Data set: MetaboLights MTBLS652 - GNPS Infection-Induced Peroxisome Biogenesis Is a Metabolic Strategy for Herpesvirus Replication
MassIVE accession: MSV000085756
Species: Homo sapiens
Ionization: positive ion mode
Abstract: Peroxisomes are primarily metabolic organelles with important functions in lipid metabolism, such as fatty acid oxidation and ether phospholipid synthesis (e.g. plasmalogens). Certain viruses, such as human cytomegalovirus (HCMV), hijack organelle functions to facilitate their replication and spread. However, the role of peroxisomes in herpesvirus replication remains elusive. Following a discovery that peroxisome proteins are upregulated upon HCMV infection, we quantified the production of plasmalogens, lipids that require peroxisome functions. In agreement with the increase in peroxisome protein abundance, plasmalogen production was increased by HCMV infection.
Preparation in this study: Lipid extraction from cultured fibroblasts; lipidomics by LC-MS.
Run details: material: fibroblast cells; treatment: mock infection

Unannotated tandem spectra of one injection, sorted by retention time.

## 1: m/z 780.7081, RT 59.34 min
329.195 | 9 / 459.284 | 8 / 481.237 | 74 / 495.287 | 15 / 507.326 | 44 / 509.244 | 100 / 521.312 | 55 / 523.019 | 30 / 524.661 | 9 / 535.342 | 63 / 537.564 | 10 / 549.270 | 78 / 563.191 | 13 / 571.151 | 12 / 583.779 | 8 / 636.325 | 15 / 664.538 | 9 / 691.413 | 11 / 734.501 | 24 / 745.253 | 10 / 762.670 | 22 / 763.312 | 39

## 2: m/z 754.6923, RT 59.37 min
343.863 | 4 / 385.905 | 8 / 447.047 | 5 / 467.255 | 5 / 481.044 | 46 / 481.578 | 34 / 495.323 | 62 / 509.158 | 100 / 523.270 | 42 / 524.159 | 4 / 537.249 | 18 / 672.978 | 4 / 691.085 | 5 / 695.103 | 8 / 736.563 | 11 / 737.315 | 13

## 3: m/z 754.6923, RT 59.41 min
311.237 | 6 / 377.120 | 7 / 401.386 | 4 / 481.286 | 100 / 493.366 | 6 / 495.327 | 85 / 509.320 | 82 / 523.264 | 79 / 537.294 | 20 / 546.135 | 4 / 565.307 | 12 / 586.235 | 8 / 623.323 | 7 / 643.676 | 7 / 646.709 | 5 / 654.963 | 5 / 657.445 | 5 / 673.471 | 5 / 734.451 | 6 / 736.411 | 10 / 737.034 | 19

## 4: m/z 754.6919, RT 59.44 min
283.045 | 5 / 408.790 | 4 / 461.299 | 4 / 467.033 | 25 / 467.559 | 9 / 481.248 | 96 / 495.198 | 62 / 509.334 | 100 / 523.298 | 83 / 537.349 | 31 / 551.247 | 15 / 647.494 | 5 / 655.116 | 6 / 686.960 | 5 / 691.121 | 5 / 694.171 | 5 / 695.373 | 4 / 722.128 | 4 / 735.564 | 6 / 736.944 | 24

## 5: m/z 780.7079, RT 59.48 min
474.364 | 7 / 481.303 | 56 / 493.084 | 12 / 495.452 | 9 / 507.182 | 31 / 509.261 | 100 / 521.338 | 56 / 535.211 | 71 / 549.330 | 78 / 563.207 | 11 / 581.306 | 17 / 591.156 | 8 / 619.615 | 6 / 681.872 | 8 / 718.790 | 6 / 720.340 | 9 / 726.623 | 7 / 737.832 | 6 / 757.918 | 13 / 759.035 | 6 / 762.293 | 17 / 763.133 | 42

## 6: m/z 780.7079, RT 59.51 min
392.779 | 8 / 481.303 | 35 / 493.160 | 8 / 507.391 | 25 / 508.612 | 7 / 509.174 | 100 / 521.425 | 25 / 523.479 | 10 / 535.375 | 34 / 537.384 | 8 / 549.269 | 71 / 563.330 | 24 / 564.262 | 7 / 616.946 | 6 / 632.959 | 8 / 680.945 | 15 / 681.761 | 14 / 699.420 | 7 / 717.191 | 6 / 734.517 | 12 / 762.329 | 18 / 763.198 | 54

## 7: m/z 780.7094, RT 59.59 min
481.222 | 53 / 493.207 | 10 / 495.485 | 12 / 507.468 | 32 / 508.841 | 12 / 509.414 | 100 / 520.758 | 9 / 521.331 | 27 / 523.273 | 8 / 535.276 | 55 / 549.287 | 38 / 563.213 | 11 / 624.323 | 9 / 653.087 | 12 / 665.856 | 10 / 668.377 | 7 / 681.908 | 11 / 690.818 | 12 / 733.909 | 8 / 744.989 | 9 / 762.343 | 8 / 763.050 | 21

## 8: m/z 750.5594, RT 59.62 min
375.048 | 14 / 390.300 | 19 / 392.348 | 32 / 546.416 | 20 / 562.102 | 29 / 574.079 | 22 / 583.949 | 100 / 588.279 | 15 / 620.083 | 39 / 651.260 | 23 / 658.997 | 24 / 663.095 | 26 / 666.084 | 28 / 675.868 | 12 / 693.126 | 21 / 703.357 | 17 / 703.901 | 54 / 704.631 | 33 / 705.500 | 29 / 716.496 | 18 / 731.757 | 61 / 732.460 | 50

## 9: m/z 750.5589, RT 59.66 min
390.189 | 31 / 414.689 | 44 / 429.167 | 23 / 433.210 | 21 / 473.307 | 16 / 504.872 | 14 / 524.274 | 16 / 555.290 | 15 / 567.902 | 35 / 584.049 | 39 / 617.030 | 12 / 643.697 | 15 / 663.319 | 42 / 686.931 | 37 / 692.280 | 18 / 703.545 | 13 / 704.109 | 100 / 705.452 | 29 / 708.378 | 18 / 731.094 | 27 / 732.119 | 19 / 732.774 | 15

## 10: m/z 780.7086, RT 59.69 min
328.944 | 5 / 481.211 | 26 / 507.338 | 21 / 509.185 | 100 / 521.287 | 40 / 524.267 | 6 / 535.223 | 51 / 537.377 | 8 / 540.302 | 4 / 549.326 | 39 / 562.131 | 4 / 563.169 | 5 / 580.963 | 5 / 583.989 | 9 / 627.338 | 14 / 673.780 | 7 / 693.531 | 4 / 733.865 | 25 / 744.099 | 14 / 762.291 | 27 / 763.323 | 31

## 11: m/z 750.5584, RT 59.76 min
390.116 | 21 / 432.036 | 7 / 524.018 | 24 / 561.871 | 9 / 584.204 | 52 / 614.036 | 10 / 617.302 | 7 / 638.044 | 8 / 638.885 | 6 / 648.966 | 9 / 651.100 | 22 / 681.960 | 7 / 688.204 | 9 / 690.887 | 7 / 697.449 | 9 / 703.969 | 100 / 705.018 | 25 / 707.959 | 6 / 708.963 | 8 / 716.083 | 12 / 732.194 | 52 / 732.790 | 10

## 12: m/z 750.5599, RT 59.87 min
361.042 | 13 / 371.083 | 22 / 390.133 | 10 / 537.281 | 10 / 546.407 | 27 / 548.200 | 9 / 549.037 | 11 / 558.377 | 10 / 565.781 | 14 / 568.260 | 17 / 584.160 | 79 / 584.802 | 11 / 626.086 | 18 / 636.033 | 15 / 638.627 | 11 / 650.964 | 10 / 661.792 | 10 / 663.328 | 9 / 704.004 | 100 / 705.151 | 25 / 716.578 | 15 / 732.354 | 40

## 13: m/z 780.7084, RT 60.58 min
367.253 | 7 / 473.066 | 5 / 481.207 | 75 / 492.653 | 6 / 495.295 | 77 / 507.365 | 68 / 509.247 | 100 / 521.237 | 46 / 523.339 | 21 / 535.166 | 95 / 537.279 | 39 / 549.274 | 33 / 563.201 | 56 / 577.306 | 52 / 609.430 | 5 / 620.007 | 5 / 644.791 | 8 / 680.615 | 5 / 745.018 | 7 / 753.182 | 5 / 762.913 | 45 / 763.481 | 8

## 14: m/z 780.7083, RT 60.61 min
305.246 | 5 / 313.125 | 9 / 481.281 | 75 / 493.223 | 7 / 495.177 | 94 / 507.186 | 96 / 509.258 | 100 / 521.285 | 49 / 523.350 | 36 / 534.821 | 11 / 535.332 | 87 / 537.349 | 22 / 549.264 | 31 / 563.333 | 63 / 577.223 | 66 / 733.766 | 7 / 734.305 | 5 / 762.466 | 11 / 763.129 | 44 / 769.864 | 4

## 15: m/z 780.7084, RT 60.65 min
376.991 | 6 / 481.189 | 85 / 493.338 | 7 / 495.231 | 76 / 507.263 | 94 / 509.212 | 83 / 521.347 | 54 / 523.290 | 31 / 524.455 | 5 / 535.206 | 100 / 537.458 | 12 / 549.354 | 29 / 563.294 | 65 / 577.335 | 82 / 591.503 | 5 / 734.034 | 7 / 762.900 | 42 / 763.565 | 7

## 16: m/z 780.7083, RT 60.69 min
481.222 | 100 / 493.110 | 6 / 495.217 | 80 / 507.240 | 77 / 509.222 | 57 / 521.305 | 43 / 523.307 | 39 / 535.208 | 77 / 537.144 | 20 / 549.063 | 16 / 563.396 | 41 / 568.076 | 5 / 577.261 | 52 / 627.658 | 9 / 631.218 | 5 / 680.073 | 5 / 682.128 | 5 / 700.949 | 6 / 721.775 | 4 / 762.463 | 20 / 763.052 | 31 / 763.584 | 12

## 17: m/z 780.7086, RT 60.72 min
419.985 | 8 / 467.222 | 7 / 481.215 | 97 / 495.208 | 75 / 507.142 | 83 / 509.257 | 54 / 521.328 | 45 / 523.072 | 13 / 524.422 | 4 / 535.249 | 100 / 537.381 | 16 / 549.218 | 23 / 563.220 | 63 / 577.241 | 63 / 591.398 | 4 / 733.894 | 7 / 762.320 | 14 / 763.159 | 37

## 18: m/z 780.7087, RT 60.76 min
481.140 | 100 / 493.277 | 11 / 495.252 | 78 / 507.228 | 94 / 509.254 | 85 / 521.154 | 50 / 523.414 | 17 / 524.660 | 6 / 535.181 | 71 / 537.372 | 10 / 549.386 | 30 / 563.338 | 45 / 569.362 | 5 / 577.263 | 71 / 591.314 | 7 / 627.793 | 5 / 682.017 | 6 / 694.362 | 5 / 719.420 | 5 / 734.099 | 7 / 741.794 | 6 / 763.188 | 25

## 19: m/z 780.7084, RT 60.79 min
481.186 | 100 / 493.216 | 12 / 495.344 | 61 / 507.247 | 65 / 509.222 | 58 / 521.253 | 27 / 523.315 | 22 / 535.331 | 67 / 537.507 | 8 / 549.448 | 15 / 563.284 | 56 / 577.328 | 63 / 591.333 | 4 / 619.249 | 4 / 681.013 | 7 / 682.052 | 9 / 738.004 | 4 / 762.879 | 22 / 763.508 | 11

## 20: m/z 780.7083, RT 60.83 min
479.202 | 6 / 481.198 | 100 / 495.348 | 59 / 507.289 | 73 / 509.291 | 48 / 521.266 | 37 / 523.289 | 21 / 535.233 | 71 / 549.233 | 17 / 562.826 | 6 / 563.403 | 40 / 576.746 | 11 / 577.419 | 37 / 618.823 | 5 / 682.028 | 10 / 743.988 | 5 / 762.458 | 11 / 763.248 | 35 / 770.654 | 4

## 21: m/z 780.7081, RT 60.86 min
462.846 | 4 / 481.189 | 100 / 493.281 | 7 / 495.356 | 69 / 507.275 | 70 / 509.170 | 51 / 521.348 | 42 / 523.364 | 24 / 535.337 | 99 / 536.937 | 4 / 537.563 | 6 / 549.302 | 23 / 563.372 | 46 / 577.274 | 61 / 577.953 | 4 / 591.253 | 11 / 618.881 | 5 / 663.123 | 8 / 682.154 | 13 / 745.345 | 7 / 762.230 | 15 / 763.320 | 25

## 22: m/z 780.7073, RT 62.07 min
481.364 | 27 / 492.712 | 10 / 495.296 | 20 / 507.275 | 52 / 509.191 | 84 / 521.499 | 26 / 523.266 | 69 / 535.083 | 30 / 537.319 | 100 / 546.217 | 9 / 551.511 | 11 / 565.336 | 30 / 603.842 | 14 / 604.722 | 8 / 615.108 | 8 / 639.507 | 9 / 681.370 | 11 / 681.956 | 12 / 703.079 | 37 / 733.885 | 20 / 762.249 | 29 / 763.116 | 40

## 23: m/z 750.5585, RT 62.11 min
291.136 | 16 / 366.225 | 32 / 390.234 | 21 / 421.379 | 17 / 448.195 | 17 / 477.011 | 29 / 483.956 | 27 / 542.173 | 23 / 562.155 | 23 / 584.377 | 20 / 585.960 | 24 / 593.451 | 19 / 631.796 | 17 / 639.457 | 19 / 663.031 | 20 / 681.757 | 33 / 685.869 | 22 / 704.019 | 100 / 705.283 | 21 / 714.042 | 20 / 716.621 | 20 / 732.322 | 62

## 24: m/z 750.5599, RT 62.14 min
390.082 | 100 / 392.705 | 28 / 465.047 | 18 / 498.033 | 25 / 562.193 | 37 / 575.542 | 29 / 597.608 | 19 / 599.871 | 18 / 640.633 | 24 / 669.225 | 18 / 677.304 | 17 / 679.552 | 26 / 703.870 | 45 / 704.771 | 24 / 706.607 | 15 / 707.792 | 33 / 714.695 | 25 / 721.862 | 17 / 731.560 | 20 / 732.257 | 95 / 732.931 | 52 / 733.561 | 43

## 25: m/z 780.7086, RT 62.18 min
439.783 | 12 / 477.124 | 9 / 507.238 | 100 / 509.290 | 59 / 521.419 | 14 / 523.473 | 44 / 524.382 | 14 / 535.244 | 20 / 537.129 | 71 / 549.448 | 9 / 551.356 | 9 / 563.378 | 11 / 577.373 | 16 / 695.808 | 9 / 698.739 | 11 / 722.460 | 10 / 727.695 | 12 / 729.164 | 16 / 734.122 | 12 / 743.912 | 20 / 762.784 | 22 / 763.342 | 11

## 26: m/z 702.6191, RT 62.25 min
226.950 | 19 / 281.195 | 20 / 294.281 | 27 / 356.840 | 22 / 360.363 | 16 / 372.988 | 24 / 389.963 | 16 / 444.995 | 49 / 470.214 | 20 / 503.162 | 19 / 503.701 | 16 / 525.338 | 17 / 552.324 | 24 / 556.372 | 19 / 561.183 | 18 / 584.122 | 100 / 602.849 | 21 / 614.231 | 30 / 657.196 | 16 / 666.282 | 29 / 683.849 | 17 / 684.923 | 81

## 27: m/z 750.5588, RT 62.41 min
357.953 | 6 / 390.287 | 7 / 392.185 | 15 / 447.532 | 11 / 475.212 | 6 / 532.125 | 6 / 561.385 | 6 / 582.349 | 18 / 583.786 | 11 / 584.381 | 6 / 590.034 | 6 / 592.630 | 6 / 644.953 | 9 / 646.952 | 9 / 649.328 | 10 / 668.384 | 10 / 699.873 | 9 / 703.884 | 100 / 704.870 | 15 / 707.332 | 19 / 727.616 | 6 / 732.298 | 36

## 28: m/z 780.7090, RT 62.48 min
272.192 | 11 / 420.169 | 17 / 481.122 | 23 / 495.332 | 18 / 507.207 | 55 / 509.398 | 33 / 523.496 | 20 / 531.418 | 14 / 535.295 | 15 / 537.253 | 43 / 545.961 | 11 / 551.346 | 62 / 563.303 | 11 / 565.514 | 18 / 605.116 | 15 / 681.072 | 49 / 686.793 | 13 / 709.076 | 15 / 727.363 | 13 / 733.899 | 32 / 762.365 | 16 / 763.136 | 100

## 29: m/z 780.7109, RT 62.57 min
360.998 | 20 / 479.127 | 11 / 481.542 | 15 / 504.867 | 12 / 507.281 | 23 / 509.275 | 65 / 523.144 | 36 / 536.781 | 13 / 537.365 | 38 / 551.414 | 100 / 567.960 | 14 / 586.282 | 11 / 620.043 | 24 / 622.794 | 22 / 630.862 | 31 / 639.392 | 15 / 644.914 | 23 / 656.130 | 17 / 698.803 | 14 / 720.885 | 11 / 734.005 | 53 / 763.230 | 27

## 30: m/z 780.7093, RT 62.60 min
459.215 | 17 / 495.287 | 17 / 507.368 | 100 / 509.372 | 12 / 523.639 | 13 / 535.624 | 18 / 551.033 | 47 / 551.579 | 64 / 563.213 | 16 / 578.162 | 22 / 628.785 | 21 / 637.805 | 16 / 646.951 | 12 / 658.872 | 14 / 680.207 | 20 / 681.391 | 37 / 682.162 | 31 / 734.242 | 27 / 736.229 | 23 / 742.287 | 17 / 744.523 | 15 / 762.745 | 36
